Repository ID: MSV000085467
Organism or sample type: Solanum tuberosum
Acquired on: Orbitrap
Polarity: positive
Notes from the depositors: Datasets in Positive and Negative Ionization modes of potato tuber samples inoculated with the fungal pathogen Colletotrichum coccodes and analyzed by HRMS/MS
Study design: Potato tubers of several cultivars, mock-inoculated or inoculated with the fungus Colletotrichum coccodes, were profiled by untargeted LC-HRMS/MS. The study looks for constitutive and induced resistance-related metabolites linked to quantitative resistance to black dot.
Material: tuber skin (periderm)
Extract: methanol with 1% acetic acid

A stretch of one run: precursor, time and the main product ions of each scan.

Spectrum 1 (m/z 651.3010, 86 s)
mzs = { 95.0349, 108.0424, 109.0500, 122.0580, 152.0701, 153.0999, 180.0865, 212.0776, 311.1373, 315.1286, 327.1314, 328.1407, 329.1473, 341.1478, 369.1428, 499.2538, 552.5922, 651.2996 };
intensities = { 3, 5, 2, 12, 2, 3, 4, 3, 2, 2, 4, 3, 46, 2, 5, 7, 2, 100 };

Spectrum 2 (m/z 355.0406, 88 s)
mzs = { 62.9826, 88.9980, 89.0391, 116.9924, 132.9874, 135.0441, 137.0600, 145.0283, 160.9821, 163.0389, 177.0543, 178.9921, 239.0293, 262.8438, 305.0797, 323.0929, 337.1060, 355.0399 };
intensities = { 19, 8, 3, 5, 7, 7, 7, 12, 12, 100, 8, 5, 24, 3, 4, 5, 3, 29 };

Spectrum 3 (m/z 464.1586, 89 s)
mzs = { 103.0546, 131.0492, 163.0753 };
intensities = { 11, 100, 51 };

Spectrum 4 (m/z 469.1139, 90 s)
mzs = { 74.0970, 103.0546, 131.0492, 140.0679, 144.9928, 163.0753, 185.0421, 185.0573, 307.0443, 469.1136 };
intensities = { 3, 9, 84, 14, 7, 15, 12, 41, 45, 100 };

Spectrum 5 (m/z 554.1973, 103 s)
mzs = { 117.0336, 131.0492, 137.0597, 145.0285, 149.0600, 163.0757, 175.0395, 175.0755, 177.0547, 179.0701, 201.0543, 207.0651, 235.0968, 285.1120, 327.1230, 345.1324, 355.1176, 373.1278 };
intensities = { 9, 6, 9, 60, 5, 9, 4, 14, 100, 6, 4, 4, 9, 4, 6, 6, 4, 4 };

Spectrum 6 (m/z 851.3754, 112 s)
mzs = { 91.9614, 244.0944, 343.1637, 396.3209, 415.6655, 688.3206, 689.3242, 851.3646 };
intensities = { 20, 10, 9, 10, 10, 11, 44, 100 };

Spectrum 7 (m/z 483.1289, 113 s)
mzs = { 109.1381, 110.0923, 129.0138, 166.8247, 169.0165, 199.8594, 201.0363, 319.0454, 321.0588, 389.7231, 408.6738, 420.8735, 465.8430, 483.1281 };
intensities = { 6, 5, 5, 5, 5, 7, 12, 8, 12, 6, 6, 6, 6, 100 };

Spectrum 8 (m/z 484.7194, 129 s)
mzs = { 65.9744, 98.0970, 98.1085, 158.9738, 186.9686, 192.9766, 198.9687, 216.9786, 234.9894, 261.8806, 277.0013, 289.0001, 300.9991, 379.0354, 380.3327, 388.6810, 398.3409, 399.3437 };
intensities = { 4, 7, 4, 9, 8, 4, 6, 9, 33, 4, 19, 6, 6, 5, 5, 4, 100, 16 };

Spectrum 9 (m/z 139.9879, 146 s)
mzs = { 56.9656, 57.9356, 74.0972, 114.0893, 116.9722 };
intensities = { 5, 5, 100, 15, 20 };

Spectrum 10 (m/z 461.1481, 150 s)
mzs = { 54.0317, 63.9267, 64.9038, 112.9910, 131.0018, 148.0597, 149.0116, 225.0434, 314.0513, 341.1061, 397.1329, 415.1416, 461.1501 };
intensities = { 6, 5, 5, 8, 16, 7, 10, 9, 7, 41, 7, 100, 51 };

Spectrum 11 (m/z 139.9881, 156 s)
mzs = { 56.9657, 57.9357, 74.0972, 114.0893, 116.9722 };
intensities = { 4, 3, 100, 14, 20 };

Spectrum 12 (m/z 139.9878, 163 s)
mzs = { 56.9657, 57.9357, 74.0972, 114.0892, 116.9722 };
intensities = { 4, 4, 100, 13, 21 };

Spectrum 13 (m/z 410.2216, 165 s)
mzs = { 56.9658, 65.9214, 72.9319, 120.0935, 129.8732, 154.8764, 213.0792, 229.0748, 231.0891, 243.0915, 247.0853, 269.1068, 279.9604, 333.1741, 351.1832, 369.1945, 379.8863, 387.2054 };
intensities = { 5, 4, 4, 4, 4, 4, 5, 45, 6, 4, 46, 17, 4, 20, 34, 87, 5, 100 };

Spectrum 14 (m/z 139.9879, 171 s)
mzs = { 56.9657, 57.9357, 74.0972, 114.0892, 116.9722 };
intensities = { 6, 4, 100, 13, 25 };

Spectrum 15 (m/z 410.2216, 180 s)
mzs = { 56.9656, 211.0634, 217.0750, 229.0744, 247.0852, 257.0703, 258.0775, 275.0779, 276.0886, 333.1740, 351.1842, 369.1945, 369.2379, 387.2054, 410.2196 };
intensities = { 4, 4, 5, 45, 49, 10, 13, 3, 7, 14, 21, 56, 4, 100, 5 };

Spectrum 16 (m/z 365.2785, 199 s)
mzs = { 52.0698, 63.0601, 63.0926, 68.0751, 95.0769, 126.0527, 169.1381, 195.1909, 240.2314, 262.2141, 307.2724, 365.2775 };
intensities = { 4, 4, 5, 4, 5, 33, 4, 5, 20, 22, 36, 100 };

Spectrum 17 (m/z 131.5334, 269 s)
mzs = { 86.0969, 88.0047, 97.0099, 100.0148, 106.0150, 115.9642, 116.9721 };
intensities = { 12, 75, 100, 3, 11, 21, 8 };

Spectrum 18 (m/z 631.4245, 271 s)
mzs = { 71.0290, 317.1791, 335.1895, 353.1992, 456.8590, 595.4037 };
intensities = { 4, 25, 100, 32, 6, 19 };

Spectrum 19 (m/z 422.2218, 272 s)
mzs = { 51.0170, 245.2521, 317.1785, 335.1896, 353.2008 };
intensities = { 5, 6, 33, 100, 29 };

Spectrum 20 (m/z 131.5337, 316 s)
mzs = { 86.0972, 88.0050, 97.0102, 106.0153, 111.0206, 115.9645, 116.9724 };
intensities = { 5, 76, 100, 10, 4, 22, 9 };

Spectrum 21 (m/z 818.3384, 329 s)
mzs = { 57.0344, 131.0340, 135.0807, 165.0132, 173.0956, 265.1066, 279.0579, 376.1196, 413.0588, 514.0307, 577.2422, 818.3386 };
intensities = { 32, 100, 8, 3, 19, 25, 4, 4, 4, 4, 10, 12 };

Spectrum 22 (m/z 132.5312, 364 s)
mzs = { 79.9968, 86.0970, 88.0048, 88.0221, 89.0025, 97.0100, 98.0077, 100.0147, 101.0115, 107.0128, 112.0180, 115.9644, 117.9597, 118.9676 };
intensities = { 3, 5, 9, 3, 69, 12, 100, 4, 3, 11, 5, 3, 23, 8 };

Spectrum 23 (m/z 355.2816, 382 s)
mzs = { 78.9144, 103.0757, 104.0082, 218.8678, 248.0248, 252.8063, 308.8993, 331.9156, 355.2816 };
intensities = { 5, 6, 6, 12, 6, 6, 27, 9, 100 };

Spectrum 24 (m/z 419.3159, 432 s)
mzs = { 51.0050, 57.0707, 62.9076, 71.0864, 85.1020, 145.1755, 149.0235, 278.8100 };
intensities = { 5, 20, 5, 52, 34, 8, 100, 7 };

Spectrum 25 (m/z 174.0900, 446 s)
mzs = { 65.0267, 92.0373, 106.0527, 111.0553, 132.0552, 133.0633, 147.0788, 174.0898 };
intensities = { 13, 82, 15, 4, 4, 54, 11, 100 };

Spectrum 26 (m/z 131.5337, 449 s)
mzs = { 62.9298, 85.0768, 88.0048, 91.0295, 97.0100, 106.0151, 115.9642, 116.9722, 121.9662 };
intensities = { 14, 9, 72, 3, 100, 12, 23, 10, 12 };

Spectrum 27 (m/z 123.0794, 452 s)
mzs = { 81.0456, 82.0533, 123.0795 };
intensities = { 3, 100, 5 };

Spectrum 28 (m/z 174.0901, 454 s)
mzs = { 65.0268, 92.0375, 106.0531, 111.0556, 132.0560, 133.0636, 147.0790, 174.0901 };
intensities = { 7, 53, 9, 2, 2, 48, 9, 100 };

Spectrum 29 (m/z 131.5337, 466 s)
mzs = { 62.9300, 85.0768, 88.0049, 91.0297, 97.0101, 106.0153, 111.0207, 115.9643, 116.9724, 121.9665 };
intensities = { 8, 4, 78, 20, 100, 13, 4, 25, 9, 8 };

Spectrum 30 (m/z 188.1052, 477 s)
mzs = { 64.9280, 65.0269, 66.0345, 106.0527, 107.0606, 121.9662, 123.9643, 123.9817, 146.0712, 146.9799, 146.9976, 147.0662, 147.0788, 148.0863, 164.9908, 165.0080, 175.0043, 188.1060 };
intensities = { 11, 17, 5, 88, 32, 16, 51, 20, 4, 9, 8, 23, 70, 7, 18, 100, 4, 10 };

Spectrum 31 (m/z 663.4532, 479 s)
mzs = { 57.0711, 86.8687, 133.8795, 171.0498, 327.0786, 383.1424, 439.2062, 495.2682, 551.3282, 607.3937, 663.4587 };
intensities = { 37, 5, 5, 6, 55, 54, 54, 100, 35, 59, 69 };

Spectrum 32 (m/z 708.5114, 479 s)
mzs = { 57.0707, 72.9887, 88.9402, 95.8596, 117.0035, 206.7576, 257.7887, 301.9628, 327.0777, 344.2254, 383.1407, 439.2029, 495.2654, 551.3273, 607.3868, 641.9017, 663.4514, 708.5076 };
intensities = { 22, 7, 9, 6, 7, 7, 7, 7, 34, 8, 52, 58, 100, 33, 16, 9, 85, 22 };

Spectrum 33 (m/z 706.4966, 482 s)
mzs = { 52.9953, 57.0709, 92.1211, 92.9345, 168.0357, 179.0327, 327.0788, 383.1418, 439.2034, 477.0150, 495.2657, 551.3298, 607.3939, 663.4532 };
intensities = { 5, 38, 6, 6, 6, 6, 43, 57, 49, 7, 100, 31, 30, 69 };

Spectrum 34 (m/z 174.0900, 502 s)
mzs = { 65.0267, 92.0373, 106.0527, 111.0554, 132.0551, 133.0633, 147.0788, 174.0897 };
intensities = { 8, 51, 9, 2, 4, 50, 9, 100 };

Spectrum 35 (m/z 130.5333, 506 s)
mzs = { 77.9994, 87.0047, 96.0099, 113.9641 };
intensities = { 4, 100, 13, 27 };

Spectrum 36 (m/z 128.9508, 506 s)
mzs = { 77.0018, 85.0077, 86.0071, 94.0128, 95.0123, 111.9688, 112.1002, 123.9658 };
intensities = { 3, 20, 100, 4, 20, 28, 19, 3 };

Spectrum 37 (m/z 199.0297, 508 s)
mzs = { 74.0973, 97.0082, 100.0760, 106.9926, 125.0028, 144.9659, 148.0187, 158.0030, 176.0137 };
intensities = { 9, 19, 3, 13, 100, 3, 3, 19, 32 };

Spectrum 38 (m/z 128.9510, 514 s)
mzs = { 69.9348, 70.9426, 77.0016, 86.0071, 95.0123, 105.9552, 111.9688, 112.1000, 123.9658 };
intensities = { 5, 3, 4, 100, 28, 4, 25, 5, 12 };

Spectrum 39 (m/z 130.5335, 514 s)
mzs = { 77.9994, 87.0047, 96.0099, 113.9641, 125.9612 };
intensities = { 4, 100, 12, 25, 7 };

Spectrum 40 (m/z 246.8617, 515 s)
mzs = { 55.9353, 77.9683, 137.8653, 145.0058, 180.8882, 190.0642, 208.8837, 219.0906, 226.8940 };
intensities = { 6, 6, 7, 7, 15, 14, 20, 100, 67 };
